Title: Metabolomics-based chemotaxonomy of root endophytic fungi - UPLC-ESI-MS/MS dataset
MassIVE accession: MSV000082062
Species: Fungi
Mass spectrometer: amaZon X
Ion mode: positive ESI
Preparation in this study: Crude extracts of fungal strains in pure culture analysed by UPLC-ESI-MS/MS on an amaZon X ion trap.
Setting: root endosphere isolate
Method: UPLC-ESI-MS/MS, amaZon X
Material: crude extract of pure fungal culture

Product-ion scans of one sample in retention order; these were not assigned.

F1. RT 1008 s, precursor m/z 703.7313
**>10%** 263.0936,311.2288,313.2085,314.2322,315.0629,339.2808,340.2669,380.1154,385.7718,419.1431,420.1469,446.2095,503.2445,525.2855,563.4087,569.2944,570.4042,613.3884,621.8884,639.4385,648.2749,652.3604,659.3185,685.4129,686.0945,686.3751,701.2692,701.5402

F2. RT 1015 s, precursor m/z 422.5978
**>10%** 134.1073,148.1304,336.2138,337.2262,350.3132,351.2589
**<10%** 195.0407,296.2504,322.2563,323.2502,338.1700,338.3599,377.0879

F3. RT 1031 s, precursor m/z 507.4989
**>10%** 173.0960,192.9579,195.0574,246.2087,251.0365,300.1176,307.2014,349.1107,350.0955,351.2369,378.2416,421.1073,422.2425,435.2534,447.3187,455.3554,457.4461,488.4114,489.4088,490.1102,490.4873
**<10%** 281.2083,283.2812,299.1840,313.2263,331.2332,381.1292,417.0845

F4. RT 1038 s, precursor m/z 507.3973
**>10%** 195.0575,246.1457,251.0433,299.1437,313.2245,349.1374,350.2460,381.1988,421.1090,487.3774,488.4798,489.5076,491.4162,505.2983
**<10%** 239.1720,241.1358,243.0078,252.1227,253.1464,300.1437,306.2099,323.2750,377.2240,394.2436,422.1936,434.2867,455.3134,490.4499

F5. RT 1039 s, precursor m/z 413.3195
**>10%** 163.1931,170.9858,185.0078,187.0150,217.0308,222.9460,232.9950,240.9473,244.9652,254.8914,258.9811,272.9839,283.1216,284.9808,287.0055,301.0809,313.2438,315.0972,338.9698,341.3545,353.0715,367.1748,371.2188,393.1929,394.2508,395.0594,395.3096,396.3645

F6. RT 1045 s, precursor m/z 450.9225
**>10%** 134.0719,190.1142,191.1869,194.0638,210.1035,211.0543,212.2532,235.0875,239.1371,283.1491,306.2495,312.3270,317.2322,322.1845,323.2244,337.0179,364.3339,368.4081,375.0991,378.2384,379.1893,380.2607,394.3159,399.4817,401.3694,432.3987,433.3675,434.4373

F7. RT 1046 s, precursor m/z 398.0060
**>10%** 130.1626,284.2538,340.3355,341.3509
**<10%** 200.1651,240.1381,311.0755,342.2643,380.2876

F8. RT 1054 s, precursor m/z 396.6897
**>10%** 134.0879,135.0972,157.0733,256.2306,282.2379,284.1418,311.0607,324.2132,325.2223,326.8188,340.3157,341.3324,349.1368,377.2345,378.2133,379.2339,382.0379
**<10%** 125.1157,131.1659,172.1678,200.0012,240.0664,251.2185,252.9952,269.0878,327.1412,339.1337,372.9912

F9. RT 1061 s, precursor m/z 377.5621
**>10%** 183.1218,213.1097,251.1385,253.1793,283.2509,293.1551,294.1539,297.1991,307.1749
**<10%** 155.1010,157.0868,185.0947,195.0626,197.1147,199.0768,211.1849,223.1038,225.1500,227.1752,237.1222,252.1124,265.2169,269.1590,279.1477,295.1708,308.2384,321.2599,335.2189

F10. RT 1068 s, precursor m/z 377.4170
**>10%** 197.0477,251.1644,253.1048,269.2436,283.1773,293.1725,307.1755
**<10%** 129.0069,141.9529,156.9838,171.0909,183.0482,195.0036,216.1781,223.1537,225.1698,227.1458,237.0748,238.8143,241.1674,263.2757,280.2405,297.1416,308.0915,308.8397,335.2437,358.2776,358.9483

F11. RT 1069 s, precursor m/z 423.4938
**>10%** 123.1169,133.1440,135.1295,147.1287,149.0863,163.1261,175.0818,177.0441,189.1458,191.1287,195.1077,203.1524,205.1417,217.1283,229.2045,231.1411,232.2014,243.2048,245.2070,257.1414,259.2421,271.1661,273.2239,285.2422,294.0743,299.1743,339.3156,353.2661

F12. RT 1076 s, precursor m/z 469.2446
**>10%** 242.9932,299.2498,300.2881,300.7701,326.1557,327.1796,328.1458,328.6558,329.1757,335.1345,336.1807,337.1414,338.1122,339.1357,340.1213,341.1349,377.1599,379.2428,385.7238,399.1933,406.2323,406.7598,411.2176,413.2420,420.2164,433.2944,433.7309,447.7507

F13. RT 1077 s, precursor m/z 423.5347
**>10%** 123.1366,135.0661,161.0495,174.9905,184.0274,187.1646,191.1240,203.1219,217.1778,231.2139,233.1618,245.2045,257.1255,259.1630,271.2231,281.1513,285.2191,295.1195,298.2664,299.1939,313.1997,325.2276,328.2772,339.2917,377.3145,381.1978,402.0781,404.2197

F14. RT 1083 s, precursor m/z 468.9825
**>10%** 257.1832,299.3196,300.2442,317.2180,326.1302,327.1832,328.7054,329.1923,337.1602,338.1364,339.1406,340.0668,341.1725,384.2172,392.2056,399.3108,405.7297,412.8023,413.2790,419.2283,420.2230,426.3183,427.2538,433.3151,433.7382,434.2808,434.8035,441.1967

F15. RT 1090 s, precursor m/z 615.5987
**>10%** 261.1208,505.3883,517.4222,523.4465,524.4718,541.4731,597.4464,598.3999
**<10%** 283.1802,317.3308,333.2021,335.3010,355.2570,403.3985,421.2772,440.3841,443.2912,489.4115,515.0251,532.3422,553.3756,561.4300,564.9326,571.3887,573.1777,590.9138,595.4484,599.2826

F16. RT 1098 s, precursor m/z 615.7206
**>10%** 335.1431,503.2522,505.3116,523.5081,531.3109,541.4203,579.3806,597.4506,598.4722,599.4194
**<10%** 185.1194,261.1808,317.2274,339.1363,353.1699,376.2884,377.2732,401.0621,407.2956,489.2678,506.3715,545.3531,546.4114,557.3970,559.4114,570.1774,576.2075,596.3544

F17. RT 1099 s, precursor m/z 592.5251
**>10%** 342.1412,574.3661,575.3486
**<10%** 170.0417,175.1494,177.1393,233.1609,288.0815,344.1066,360.2260,388.3438,400.2202,456.3562,463.6782,508.1195,527.0320,541.3615,544.5155,548.3248,556.4786,569.3683,570.4618,571.9923,572.5900,573.1833,575.5416,578.2444,583.2545

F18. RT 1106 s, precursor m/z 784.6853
**>10%** 489.1477,655.5447,661.8662,701.5533,724.1930,724.9462,729.3835,736.7168,737.9365,738.7234,739.4332,739.6183,748.4595,754.6793,760.0463,760.9221,763.0647,763.3330,764.5345,765.1327,766.4004,767.2236,767.7187,772.4216,773.9880,774.3836,777.3739,780.6111

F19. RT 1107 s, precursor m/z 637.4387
**>10%** 302.1782,373.1165,415.8656,554.7142,563.8036,564.5745,572.7298,575.0168,576.0199,580.9467,591.2988,591.6129,595.7136,596.6095,600.5617,605.9288,608.1519,608.5295,611.3539,613.5938,614.6875,615.6703,617.4552,618.4576,618.9600,619.5029,620.3700,635.3625

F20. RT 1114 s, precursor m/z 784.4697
**>10%** 527.2171,593.8721,618.9674,659.4697,708.5845,720.2038,721.2368,723.3771,723.9507,724.4647,736.1088,736.4589,736.7509,737.5752,737.9894,738.5997,740.5223,745.0171,745.7694,748.8411,752.5030,759.0776,759.8029,766.3886,767.3469,767.9884,770.7410,776.5201

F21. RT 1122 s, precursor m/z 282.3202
**>10%** 111.0941,121.0870,135.0990,151.0700,153.0494,163.0985,180.0378,183.9583,201.9719,205.0897,241.7619,247.2041,259.7891,260.9680,263.0876,265.1988,266.1597,280.8090
**<10%** 118.9279,206.0900,212.2409,237.8930,239.7882,244.1571,249.0872,252.9507,254.9079,258.8998

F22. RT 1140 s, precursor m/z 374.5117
**>10%** 175.1356,346.2208,356.1617,357.1662
**<10%** 143.9973,149.1245,163.1431,169.9711,184.1077,188.0750,199.2002,200.0865,205.1479,212.9375,270.9181,311.2136,312.8208,314.0993,314.9076,332.8533,347.2069,351.8117,355.1270,358.2491

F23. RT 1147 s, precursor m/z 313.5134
**>10%** 103.0966,109.1504,111.1156,123.0387,137.1246,151.1180,165.1215,173.0872,177.0971,184.9598,187.0061,189.1780,236.0665,239.0310,254.1804,257.1226,258.0776,266.9256,269.8147,282.2073,284.1300,289.7258,291.1549,291.6953,294.2093,302.8969,311.0457,311.7720

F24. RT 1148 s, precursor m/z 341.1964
**>10%** 109.0868,136.9905,153.1175,157.0652,163.1458,187.1667,193.1120,211.1760,214.8779,242.9577,247.1060,247.3124,247.8983,265.0766,266.7726,267.2082,281.0902,283.1280,285.1826,286.1674,294.8447,295.7187,312.2377,312.9591,313.9933,318.3360,322.2359,323.1336

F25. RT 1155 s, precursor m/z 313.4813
**>10%** 103.0247,109.0936,111.0947,123.0747,136.9948,143.9592,163.1156,165.0620,179.9906,239.1563,248.9904,250.1782,257.2177,266.9108,269.7387,272.8624,275.2719,283.6898,284.7403,288.1167,289.3353,293.1695,293.8484,294.3159,297.9276,306.6785,308.2479,308.6792

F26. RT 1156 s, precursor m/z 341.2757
**>10%** 123.0546,150.9909,152.1783,154.0845,155.0556,165.1124,176.9670,184.1781,191.1123,201.0531,212.7493,233.2718,249.1369,265.1951,285.1139,285.3062,295.8377,296.1219,300.6996,311.7560,317.7722,321.2668,322.3551,322.6767,323.1247,323.6781,325.7717,330.2213
